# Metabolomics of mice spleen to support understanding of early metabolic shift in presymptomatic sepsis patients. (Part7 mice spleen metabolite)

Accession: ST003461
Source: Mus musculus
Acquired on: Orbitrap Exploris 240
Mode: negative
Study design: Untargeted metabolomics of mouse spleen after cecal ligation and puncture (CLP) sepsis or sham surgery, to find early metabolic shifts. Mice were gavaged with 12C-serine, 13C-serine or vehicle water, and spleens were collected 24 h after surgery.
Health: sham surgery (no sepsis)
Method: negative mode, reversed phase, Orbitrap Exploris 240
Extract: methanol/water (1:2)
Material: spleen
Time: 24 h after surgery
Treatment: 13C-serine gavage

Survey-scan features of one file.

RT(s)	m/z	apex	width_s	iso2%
437	287.022	5.9e4	3	-
437	299.096	5.9e4	3	-
437	321.991	5.8e4	3	-
438	571.296	9.5e4	3	-
438	287.107	8.0e4	3	-
438	178.904	3.9e4	101	-
438	155.071	5.9e4	3	-
439	338.023	1.6e5	3	-
439	327.994	5.2e4	3	-
440	348.051	1.9e5	3	-
440	402.261	1.3e5	3	-
440	470.249	8.9e4	2	-
440	362.030	7.1e4	3	-
440	340.019	4.3e4	3	-
440	392.232	9.2e4	3	-
440	356.256	8.4e4	3	-
440	145.087	4.6e4	3	-
441	213.873	4.7e4	20	-
442	214.145	1.8e5	3	-
443	253.192	2.1e5	3	-
443	357.197	1.0e5	3	-
443	255.062	9.2e4	3	-
443	318.798	4.7e4	24	-
443	371.255	4.4e4	4	-
444	236.096	2.4e5	3	-
444	385.962	1.8e5	3	-
444	223.028	1.8e5	3	-
444	771.360	1.0e5	3	-
444	757.382	9.1e4	3	-
444	74.605	8.3e4	3	-
444	73.491	8.2e4	3	-
444	76.493	7.8e4	3	-
444	102.934	7.5e4	5	-
444	241.039	5.8e4	3	-
444	203.087	4.3e4	6	-
445	287.198	1.7e5	3	-
445	185.082	1.1e5	3	-
445	456.327	4.3e4	5	-
446	668.386	1.2e5	3	-
446	617.388	8.4e4	2	-
446	590.370	7.4e4	3	-
446	210.077	6.5e4	3	-
447	299.027	9.7e4	3	-
447	313.111	4.1e4	4	-
448	491.301	2.4e5	3	30
448	518.320	2.1e5	3	-
448	455.324	1.4e5	5	-
448	514.307	7.8e4	3	-
448	152.035	4.3e4	3	-
450	165.979	1.9e5	3	-
450	935.829	8.1e4	3	-
451	168.103	7.4e4	3	-
452	185.118	8.3e4	3	-
452	269.085	5.8e4	3	-
453	294.065	7.1e4	3	-
453	188.951	5.8e4	3	-
453	190.949	4.1e4	3	-
454	228.161	2.1e5	3	-
454	417.213	6.9e4	3	-
455	287.150	5.3e4	3	-
456	250.976	2.3e5	3	-
456	134.987	1.2e5	3	-
456	345.155	9.2e4	3	-
456	152.035	9.2e4	3	-
456	102.934	5.5e4	13	-
456	133.907	6.0e4	13	-
458	309.102	2.8e5	3	-
458	221.082	6.3e4	3	-
459	627.391	2.3e5	3	-
459	568.408	2.3e5	3	-
460	299.198	2.6e5	3	-
460	413.191	7.3e4	3	-
461	431.229	1.5e5	4	-
461	223.901	5.6e4	15	-
462	329.085	1.0e5	3	-
462	426.829	4.6e4	27	-
462	216.883	3.6e4	14	-
464	387.099	2.2e5	3	-
464	199.134	1.3e5	3	-
464	377.070	8.1e4	3	-
464	433.104	7.2e4	3	-
464	423.075	7.0e4	3	-
464	173.118	6.3e4	6	-
464	297.047	2.3e5	3	-
464	281.027	1.8e5	3	-
466	384.161	1.6e5	9	-
466	416.207	8.4e4	3	-
466	83.931	4.2e4	12	-
466	327.164	4.2e4	7	-
467	253.145	8.4e4	3	-
467	452.923	4.8e4	63	-
467	442.167	3.7e4	21	-
468	330.899	3.6e4	26	-
468	193.087	1.2e5	3	-
468	410.812	3.7e4	19	-
469	393.894	4.3e4	67	-
469	669.750	3.8e4	26	-
469	263.866	3.6e4	14	-
470	396.960	2.8e5	3	-
470	381.987	2.1e5	3	-
